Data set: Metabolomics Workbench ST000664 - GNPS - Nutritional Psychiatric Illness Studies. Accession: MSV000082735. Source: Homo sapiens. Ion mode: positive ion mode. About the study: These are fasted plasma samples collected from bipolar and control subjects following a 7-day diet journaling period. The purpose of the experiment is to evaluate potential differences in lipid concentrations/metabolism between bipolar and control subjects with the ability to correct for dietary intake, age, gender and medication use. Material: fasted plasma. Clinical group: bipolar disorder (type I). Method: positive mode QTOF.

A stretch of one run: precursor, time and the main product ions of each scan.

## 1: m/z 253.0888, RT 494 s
STRONG [30-100%]	59.063, 116.968, 195.036
MEDIUM [5-30%]	134.979, 253.089
WEAK [0-5%]	88.938, 114.952, 152.989

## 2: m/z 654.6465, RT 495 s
STRONG [30-100%]	654.650
MEDIUM [5-30%]	59.063, 636.621
WEAK [0-5%]	60.066, 262.249, 283.269, 354.309, 581.242, 636.597, 637.286

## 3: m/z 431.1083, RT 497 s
STRONG [30-100%]	195.036, 237.082
MEDIUM [5-30%]	116.968, 431.110
WEAK [0-5%]	134.979, 152.987

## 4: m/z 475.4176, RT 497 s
STRONG [30-100%]	107.049, 149.063, 163.112, 167.070, 363.167, 419.354, 427.328
MEDIUM [5-30%]	59.064, 195.036, 205.125, 251.048, 307.109, 355.223, 363.188, 414.942, 415.244, 419.235, 440.341
WEAK [0-5%]	71.096

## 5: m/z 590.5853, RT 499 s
STRONG [30-100%]	236.235, 590.587
MEDIUM [5-30%]	59.063, 250.255, 370.353, 572.571
WEAK [0-5%]	60.065, 60.077, 82.066, 195.038, 224.234, 238.259, 254.246, 254.261, 264.264, 268.258, 268.274, 320.325, 369.350, 371.369, 448.994, 510.452, 531.008, 560.578, 560.595, 588.680

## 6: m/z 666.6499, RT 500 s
STRONG [30-100%]	666.641
MEDIUM [5-30%]	59.063, 369.349, 648.626
WEAK [0-5%]	264.268, 265.250, 282.277, 282.288, 300.289, 311.295, 318.298, 337.272, 339.285, 342.302, 408.383, 590.583, 606.957, 608.592, 630.611, 631.543, 631.566, 648.562, 649.564, 664.531

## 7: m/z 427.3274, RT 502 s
STRONG [30-100%]	427.329
MEDIUM [5-30%]	162.947, 264.267, 418.323
WEAK [0-5%]	86.097, 104.111, 118.920, 136.930, 180.956, 184.075, 222.027, 232.994, 240.034, 247.239, 262.980, 295.205, 308.210, 322.213, 324.318, 344.992, 368.398, 376.389, 388.799, 406.333, 409.322, 418.819

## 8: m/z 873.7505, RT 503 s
STRONG [30-100%]	815.698
MEDIUM [5-30%]	184.073, 873.752
WEAK [0-5%]	797.691

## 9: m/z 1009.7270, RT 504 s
STRONG [30-100%]	815.699
MEDIUM [5-30%]	184.074, 1009.725

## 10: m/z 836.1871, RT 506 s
STRONG [30-100%]	836.177
MEDIUM [5-30%]	184.073, 652.597, 653.601, 695.629, 776.590, 777.593, 778.611, 806.639, 834.674
WEAK [0-5%]	361.275, 362.277, 475.374, 614.624, 615.625, 616.625, 632.636, 633.635, 634.642, 654.614, 777.655, 779.620, 806.134, 815.705, 833.656, 834.599

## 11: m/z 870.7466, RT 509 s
STRONG [30-100%]	870.743
MEDIUM [5-30%]	794.686, 812.615
WEAK [0-5%]	59.063, 184.074, 264.268, 614.621, 632.633, 650.646, 676.628, 812.697, 837.673, 838.679, 839.680, 852.720

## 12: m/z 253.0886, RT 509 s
STRONG [30-100%]	59.063, 116.969, 195.036
MEDIUM [5-30%]	253.089
WEAK [0-5%]	88.937, 114.952, 134.979, 152.989

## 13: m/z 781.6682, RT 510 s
STRONG [30-100%]	781.660
MEDIUM [5-30%]	59.063, 598.493, 630.612, 661.510, 721.574, 721.609, 722.463, 722.536, 722.574, 746.629
WEAK [0-5%]	146.984, 184.070, 185.079, 282.279, 306.273, 361.280, 385.279, 390.305, 404.314, 404.340, 405.312, 508.403, 619.536, 640.640, 648.611, 648.650, 720.588, 721.458, 721.509, 721.532, 722.489, 746.517, 751.636, 751.664, 764.517

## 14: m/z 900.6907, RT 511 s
STRONG [30-100%]	253.089, 900.680
MEDIUM [5-30%]	195.036, 706.677, 841.604
WEAK [0-5%]	59.063, 601.519, 695.632, 717.616, 840.696, 842.654, 842.723, 878.698

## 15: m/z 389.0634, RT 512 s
STRONG [30-100%]	195.036
MEDIUM [5-30%]	116.968, 371.052, 389.064
WEAK [0-5%]	134.979, 152.989, 329.009

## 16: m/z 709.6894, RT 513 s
STRONG [30-100%]	604.602, 709.689
MEDIUM [5-30%]	59.063, 264.267, 622.610, 630.613, 648.624
WEAK [0-5%]	60.063, 133.084, 195.039, 236.237, 282.276, 299.166, 446.377, 504.420, 568.292, 574.595, 586.588, 610.600, 612.606, 619.534, 633.632, 651.642, 692.595

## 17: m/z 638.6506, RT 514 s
STRONG [30-100%]	603.528, 638.650
MEDIUM [5-30%]	59.062, 339.290, 620.636, 621.295, 621.326
WEAK [0-5%]	121.100, 264.267, 280.314, 337.275, 341.304, 365.302, 453.112, 490.412, 509.161, 561.525, 565.236, 565.264, 603.592, 620.593, 621.548, 628.868, 636.608

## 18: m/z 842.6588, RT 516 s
STRONG [30-100%]	184.073, 195.035
MEDIUM [5-30%]	116.968, 630.619, 784.578, 824.706
WEAK [0-5%]	185.076, 701.639

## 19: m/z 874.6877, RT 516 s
STRONG [30-100%]	253.088, 815.592, 816.701
MEDIUM [5-30%]	184.073, 195.036, 575.500, 601.520, 680.659, 691.596
WEAK [0-5%]	59.062, 185.076, 577.508, 577.529, 603.519, 669.618, 689.661, 807.466, 815.676, 816.583, 839.698

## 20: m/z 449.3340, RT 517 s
STRONG [30-100%]	59.063, 449.337
MEDIUM [5-30%]	195.034, 196.038, 197.042, 254.096, 254.998, 391.071, 428.346, 428.840
WEAK [0-5%]	116.969, 253.080, 253.093, 255.094, 272.980, 287.210, 362.873, 389.269, 390.959, 410.329, 410.834, 419.331

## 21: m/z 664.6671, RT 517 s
STRONG [30-100%]	664.668
MEDIUM [5-30%]	59.063, 646.638
WEAK [0-5%]	266.283, 267.292, 278.285, 279.286, 280.289, 297.297, 588.621, 606.621, 608.391, 628.624, 629.538, 647.546, 647.675

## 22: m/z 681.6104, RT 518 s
STRONG [30-100%]	59.063, 664.459
MEDIUM [5-30%]	60.064, 495.273, 496.261, 552.327, 603.028, 605.607, 608.379, 608.402, 622.037, 623.391, 623.632, 679.467
WEAK [0-5%]	607.402, 618.613

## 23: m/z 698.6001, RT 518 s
STRONG [30-100%]	369.352, 698.606
MEDIUM [5-30%]	295.225, 662.651, 663.570, 680.653
WEAK [0-5%]	123.120, 135.117, 147.117, 161.130, 163.146, 175.147, 203.183, 217.198, 233.226, 247.255, 259.242, 277.216, 282.283, 367.334, 369.108, 425.334, 436.418, 477.440, 581.536, 583.540, 663.540, 681.554

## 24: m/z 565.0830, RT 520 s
STRONG [30-100%]	371.054
MEDIUM [5-30%]	195.036, 329.007, 565.078
WEAK [0-5%]	116.969, 268.947, 310.998, 353.044

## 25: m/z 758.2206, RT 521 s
STRONG [30-100%]	758.216
MEDIUM [5-30%]	184.073, 281.052, 341.018, 355.069, 415.031, 429.088, 503.106
WEAK [0-5%]	147.065, 207.032, 221.087, 225.038, 267.000, 295.103, 299.065, 326.970, 359.030, 741.182, 755.775

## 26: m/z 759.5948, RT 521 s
STRONG [30-100%]	184.072
MEDIUM [5-30%]	185.078, 281.054, 282.050, 326.969, 341.017, 355.073, 371.056, 415.038, 430.088, 504.107
WEAK [0-5%]	59.065, 125.003, 207.032, 221.089, 308.299, 356.069, 416.040, 503.093, 503.117

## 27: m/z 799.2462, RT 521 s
STRONG [30-100%]	217.018, 411.045, 799.244
MEDIUM [5-30%]	59.062, 184.073, 587.056, 605.079
WEAK [0-5%]	393.036, 587.027, 781.074, 781.107

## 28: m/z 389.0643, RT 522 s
STRONG [30-100%]	116.969, 195.037
MEDIUM [5-30%]	371.055, 389.064
WEAK [0-5%]	134.979, 152.988, 329.007

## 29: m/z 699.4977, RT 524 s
STRONG [30-100%]	699.493
MEDIUM [5-30%]	369.355, 370.353, 579.531, 601.513
WEAK [0-5%]	59.063, 135.117, 147.062, 147.120, 207.030, 221.089, 222.087, 243.216, 281.055, 287.270, 295.236, 296.112, 369.121, 370.123, 384.330, 429.249, 447.254, 604.221, 620.628, 620.648, 646.549, 663.640, 664.565, 664.586, 681.660, 681.696, 682.616, 690.614, 690.627, 690.645, 697.256

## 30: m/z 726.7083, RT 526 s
STRONG [30-100%]	726.701
MEDIUM [5-30%]	59.062, 370.355, 611.540, 621.513, 650.529, 668.622
WEAK [0-5%]	297.277, 310.308, 337.269, 369.349, 371.362, 441.240, 453.361, 543.486, 551.497, 566.442, 579.523, 614.893, 620.514, 620.631, 621.625, 622.508, 624.606, 625.655, 650.641, 650.674, 658.607, 666.483, 667.493, 668.594, 668.656, 679.582, 708.562, 709.504, 709.587
